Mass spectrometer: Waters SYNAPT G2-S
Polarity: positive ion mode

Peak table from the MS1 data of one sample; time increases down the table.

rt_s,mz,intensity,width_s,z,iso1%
34,419.315,1.7e3,9,-,-
34,305.124,1.5e3,11,-,-
34,226.144,1.5e3,7,-,-
34,212.128,1.4e3,7,-,-
34,246.112,1.3e3,17,-,-
34,248.129,1.1e3,7,-,-
35,907.257,5.9e3,12,-,-
35,835.236,4.0e3,15,1,46
35,347.084,3.8e3,4,-,-
35,223.119,2.8e3,9,-,-
35,922.418,2.3e3,12,-,-
35,766.263,2.1e3,7,-,-
35,324.975,1.7e3,6,-,-
35,124.076,1.6e3,8,-,-
35,167.092,1.5e3,9,-,-
35,245.096,1.5e3,10,-,-
35,202.086,1.3e3,6,-,-
35,164.107,1.3e3,5,-,-
35,228.103,1.2e3,12,-,-
36,219.087,9.1e3,10,-,-
36,340.949,7.5e3,8,-,-
36,177.077,3.2e3,10,-,-
36,180.139,2.9e3,18,-,-
36,216.102,2.4e3,16,-,-
36,220.095,1.8e3,16,-,-
36,342.947,1.8e3,7,-,-
36,123.068,1.4e3,7,-,-
36,359.370,1.3e3,6,-,-
36,293.959,1.2e3,4,-,-
37,1118.335,6.7e3,16,1,46
37,298.902,6.1e3,6,-,-
37,112.896,4.7e3,30,-,-
37,175.048,2.5e3,6,-,-
37,140.071,2.3e3,10,-,-
37,185.092,2.1e3,14,-,-
37,705.493,1.8e3,23,-,-
37,853.167,1.8e3,20,-,-
37,488.508,1.6e3,95,-,-
37,1045.545,1.5e3,28,-,-
37,614.178,1.4e3,55,-,-
37,191.089,1.2e3,14,-,-
37,457.327,1.2e3,9,-,-
37,517.348,1.0e3,7,-,-
38,258.279,6.5e3,37,1,22
38,160.097,5.2e3,5,-,-
38,239.079,5.0e3,6,-,-
38,223.106,4.9e3,8,-,-
38,570.594,2.7e3,113,1,47
38,335.340,2.1e3,113,-,-
38,793.539,2.0e3,45,-,-
38,957.491,1.9e3,55,-,-
38,881.590,1.9e3,10,-,-
38,167.081,1.6e3,11,-,-
38,467.224,1.5e3,17,-,-
38,184.097,1.5e3,9,-,-
38,855.166,1.4e3,20,-,-
38,266.120,1.2e3,10,-,-
39,332.406,7.8e3,22,-,-
39,522.594,3.9e3,115,-,-
39,300.917,2.5e3,7,-,-
39,403.109,2.2e3,15,-,-
39,697.649,1.8e3,93,-,-
39,542.564,1.5e3,39,-,-
39,341.396,1.4e3,91,-,-
39,1061.553,1.4e3,4,-,-
39,509.235,1.3e3,11,-,-
39,896.712,1.3e3,10,-,-
39,465.208,1.3e3,4,-,-
39,224.067,1.2e3,8,-,-
39,897.457,1.2e3,5,-,-
39,941.485,1.2e3,31,-,-
39,511.250,1.1e3,9,-,-
40,429.238,6.2e3,22,1,23
40,1013.667,4.6e3,32,-,-
40,321.918,3.2e3,8,-,-
40,749.518,2.7e3,20,-,-
40,1101.723,2.4e3,55,-,-
40,869.440,2.1e3,53,-,-
40,1145.749,2.1e3,52,-,-
40,633.432,2.0e3,15,-,-
40,637.389,1.9e3,13,-,-
40,969.643,1.9e3,99,-,-
40,552.632,1.8e3,115,-,-
40,905.687,1.8e3,14,-,-
40,899.739,1.7e3,7,-,-
40,655.379,1.7e3,43,-,-
40,211.119,1.5e3,9,-,-
40,413.265,1.5e3,12,-,-
40,314.341,1.4e3,12,-,-
40,699.405,1.4e3,24,-,-
40,523.302,1.4e3,15,-,-
40,363.371,1.3e3,29,-,-
40,621.393,1.2e3,13,-,-
40,547.359,1.1e3,17,-,-
41,171.088,8.6e3,10,-,-
41,457.270,7.9e3,15,1,32
41,167.056,7.1e3,6,-,-
41,829.663,6.4e3,14,1,58
41,274.994,5.7e3,7,-,-
41,871.709,5.3e3,20,1,51
